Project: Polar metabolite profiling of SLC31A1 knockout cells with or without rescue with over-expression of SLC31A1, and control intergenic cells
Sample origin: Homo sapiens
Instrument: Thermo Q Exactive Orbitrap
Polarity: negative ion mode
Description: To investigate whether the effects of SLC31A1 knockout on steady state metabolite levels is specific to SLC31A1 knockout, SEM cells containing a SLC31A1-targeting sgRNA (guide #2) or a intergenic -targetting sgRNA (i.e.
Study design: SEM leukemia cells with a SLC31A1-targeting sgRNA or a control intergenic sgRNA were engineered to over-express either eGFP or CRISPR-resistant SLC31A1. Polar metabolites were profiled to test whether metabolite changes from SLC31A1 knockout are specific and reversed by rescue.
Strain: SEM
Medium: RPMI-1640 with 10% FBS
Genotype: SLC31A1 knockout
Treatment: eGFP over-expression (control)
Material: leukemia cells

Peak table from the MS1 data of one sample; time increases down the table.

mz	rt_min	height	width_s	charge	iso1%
139.007	2.92	1.7e6	18	-	-
343.149	2.92	5.7e5	42	-	-
447.004	2.92	5.4e5	48	-	-
105.019	2.92	5.0e5	11	-	-
306.966	2.92	4.5e5	14	-	-
714.924	2.92	3.4e5	21	-	-
131.036	2.92	3.0e5	18	-	-
209.002	2.95	1.8e6	70	-	-
133.994	2.95	1.1e6	59	-	-
118.030	2.95	8.0e5	37	-	-
222.967	2.95	4.2e5	8	-	-
188.986	2.95	3.5e5	6	-	-
122.003	2.98	3.2e6	69	-	-
76.970	2.98	2.4e6	46	-	-
123.010	2.98	1.5e6	13	-	-
174.997	2.98	8.0e5	56	-	-
491.885	2.98	5.4e5	40	-	-
99.009	2.98	5.3e5	10	-	-
91.030	2.98	4.6e5	14	-	-
121.999	2.98	4.6e5	18	-	-
179.055	2.98	4.5e5	24	-	-
122.995	3.00	2.2e6	74	-	-
179.991	3.00	1.4e6	83	-	-
149.000	3.00	1.0e6	18	-	-
224.986	3.00	8.1e5	53	-	-
492.877	3.00	6.5e5	40	-	-
470.948	3.00	4.7e5	32	-	-
222.991	3.00	4.3e5	5	-	-
78.011	3.00	4.0e5	21	-	-
275.013	3.00	3.5e5	5	-	-
198.954	3.00	3.2e5	16	-	-
224.020	3.00	3.1e5	8	-	-
490.882	3.03	3.1e6	56	-	-
222.971	3.03	8.9e5	61	-	-
148.989	3.03	6.5e5	10	-	-
121.041	3.03	6.2e5	13	-	-
151.993	3.03	5.5e5	70	-	-
397.947	3.03	5.2e5	19	-	-
227.020	3.03	3.3e5	10	-	-
99.020	3.03	3.2e5	11	-	-
227.090	3.03	3.1e5	5	-	-
154.963	3.06	2.4e6	10	-	-
192.998	3.06	7.0e5	27	-	-
311.915	3.06	5.6e5	16	-	-
81.046	3.06	3.7e5	18	-	-
348.978	3.06	3.7e5	12	2	57
371.017	3.06	3.3e5	18	-	-
170.991	3.06	3.1e5	13	-	-
190.054	3.08	2.2e6	30	1	14
178.984	3.08	1.9e6	22	-	-
407.002	3.08	1.3e6	19	-	-
149.994	3.08	1.1e6	40	-	-
178.051	3.08	1.1e6	26	-	-
100.986	3.08	8.8e5	83	-	-
96.977	3.08	8.4e5	11	-	-
118.030	3.08	6.4e5	8	-	-
742.953	3.08	6.1e5	22	-	-
508.893	3.08	4.6e5	13	-	-
130.017	3.08	4.1e5	50	-	-
346.980	3.08	3.7e5	11	-	-
222.997	3.08	3.1e5	5	-	-
442.932	3.08	3.0e5	13	-	-
135.002	3.11	5.3e5	53	-	-
222.991	3.11	3.7e5	5	-	-
88.004	3.11	3.3e5	22	-	-
148.988	3.14	8.4e5	11	-	-
122.033	3.14	8.3e5	19	-	-
121.998	3.14	4.3e5	13	-	-
320.880	3.14	3.4e5	11	-	-
415.007	3.16	5.4e5	19	-	-
95.025	3.16	4.9e5	14	-	-
366.970	3.16	4.5e5	14	-	-
105.936	3.16	3.3e5	19	-	-
353.049	3.19	3.8e6	16	-	-
128.035	3.19	3.5e5	35	-	-
764.564	3.19	3.1e5	6	-	-
179.000	3.22	1.5e6	5	-	-
149.000	3.22	8.2e5	14	-	-
80.012	3.22	5.7e5	46	-	-
194.006	3.22	5.7e5	19	-	-
132.929	3.22	4.3e5	14	-	-
178.984	3.24	1.5e6	11	-	-
130.931	3.24	7.9e5	22	-	-
148.989	3.24	7.3e5	10	-	-
354.053	3.24	6.9e5	19	-	-
173.018	3.24	6.5e5	62	-	-
170.991	3.24	4.0e5	8	-	-
299.122	3.24	3.8e5	21	-	-
136.040	3.24	3.4e5	13	-	-
222.973	3.27	8.2e5	24	-	-
166.015	3.27	3.7e5	21	-	-
458.876	3.27	3.6e5	18	-	-
118.030	3.30	6.1e5	19	-	-
458.943	3.30	5.2e5	24	-	-
179.056	3.30	4.1e5	26	-	-
362.993	3.30	3.3e5	8	-	-
178.999	3.32	9.0e5	8	-	-
149.991	3.32	4.7e5	58	-	-
458.936	3.32	4.2e5	12	-	-
298.943	3.32	3.6e5	5	-	-
154.947	3.32	3.6e5	11	-	-
117.056	3.32	3.3e5	8	-	-
148.988	3.35	8.6e5	24	-	-
135.002	3.35	5.2e5	11	-	-
480.891	3.35	4.8e5	22	-	-
165.992	3.35	4.4e5	10	-	-
178.929	3.35	3.3e5	10	-	-
694.891	3.38	3.9e5	11	-	-
469.942	3.38	3.4e5	8	-	-
123.008	3.40	9.9e5	11	-	-
117.019	3.40	8.0e5	14	-	-
121.998	3.40	3.4e5	10	-	-
393.989	3.40	3.3e5	6	-	-
461.908	3.43	2.4e6	41	-	-
260.923	3.43	1.9e6	37	-	-
178.985	3.43	1.3e6	14	-	-
166.999	3.43	1.0e6	16	-	-
421.977	3.43	5.0e5	25	-	-
169.008	3.43	4.6e5	14	-	-
93.035	3.43	3.7e5	10	-	-
227.202	3.43	3.3e5	13	-	-
414.920	3.46	1.2e6	18	1	14
96.977	3.46	1.1e6	24	-	-
99.009	3.46	1.0e6	13	-	-
89.024	3.46	7.1e5	11	-	-
204.981	3.48	1.9e6	16	-	-
178.984	3.48	1.4e6	16	-	-
216.933	3.48	1.3e6	22	-	-
849.606	3.48	5.1e5	6	-	-
584.908	3.48	4.6e5	14	-	-
151.001	3.48	4.1e5	21	-	-
392.986	3.50	1.2e6	26	-	-
552.936	3.51	2.6e6	11	1	26
136.994	3.51	1.7e6	81	-	-
95.980	3.51	1.4e6	199	-	-
379.007	3.51	1.3e6	23	-	-
856.879	3.51	1.2e6	17	-	-
152.983	3.51	1.0e6	14	-	-
153.988	3.51	5.8e5	14	-	-
121.001	3.51	5.4e5	6	-	-
194.005	3.51	4.9e5	10	-	-
366.979	3.51	4.4e5	6	-	-
381.970	3.51	4.1e5	19	-	-
311.915	3.51	3.5e5	6	-	-
449.922	3.51	3.5e5	14	-	-
426.840	3.51	3.1e5	10	-	-
426.962	3.53	3.9e6	22	-	-
122.003	3.53	2.9e6	14	-	-
151.963	3.53	2.7e6	37	-	-
462.900	3.53	1.3e6	25	-	-
123.011	3.53	1.3e6	11	-	-
876.863	3.53	1.2e6	14	1	45
184.952	3.53	1.2e6	10	-	-
127.004	3.53	8.5e5	10	-	-
198.977	3.53	6.7e5	10	-	-
427.176	3.53	5.5e5	6	-	-
464.893	3.53	4.3e5	10	-	-
426.709	3.55	6.0e5	10	-	-
404.929	3.55	5.8e5	17	-	-
448.919	3.56	1.8e6	25	-	-
109.987	3.56	7.1e5	11	-	-
400.949	3.56	3.1e5	5	-	-
365.975	3.58	2.8e6	27	-	-
854.882	3.59	3.9e6	21	1	35
136.004	3.59	3.9e6	38	-	-
152.971	3.59	3.6e6	37	-	-
183.066	3.59	2.0e6	14	-	-
426.898	3.59	2.0e6	22	-	-
139.963	3.59	1.7e6	19	-	-
411.964	3.59	1.6e6	14	-	-
319.969	3.59	1.4e6	18	-	-
426.985	3.59	1.3e6	8	-	-
431.932	3.59	1.2e6	6	-	-
168.966	3.59	1.1e6	33	-	-
96.999	3.59	6.5e5	65	-	-
426.696	3.59	6.2e5	5	-	-
526.862	3.59	5.9e5	20	-	-
155.988	3.59	5.4e5	6	-	-
523.962	3.59	3.9e5	6	-	-
156.966	3.61	2.8e6	29	-	-
127.972	3.61	1.6e6	30	-	-
152.996	3.61	9.9e5	11	-	-
95.014	3.61	8.4e5	21	-	-
148.023	3.61	7.6e5	6	-	-
170.009	3.61	6.6e5	6	-	-
155.976	3.61	6.4e5	16	-	-
341.957	3.61	6.4e5	10	-	-
194.006	3.61	6.0e5	8	-	-
256.236	3.61	5.5e5	5	-	-
367.971	3.61	3.6e5	8	-	-
366.969	3.61	3.6e5	14	-	-
260.987	3.64	2.3e6	4	-	-
261.958	3.64	2.2e6	27	-	-
155.963	3.64	1.4e6	30	-	-
153.988	3.64	1.2e6	8	-	-
169.008	3.64	9.3e5	11	-	-
111.986	3.64	6.6e5	10	-	-
118.030	3.64	6.5e5	6	-	-
385.947	3.66	3.3e5	14	-	-
121.983	3.67	9.8e5	6	-	-
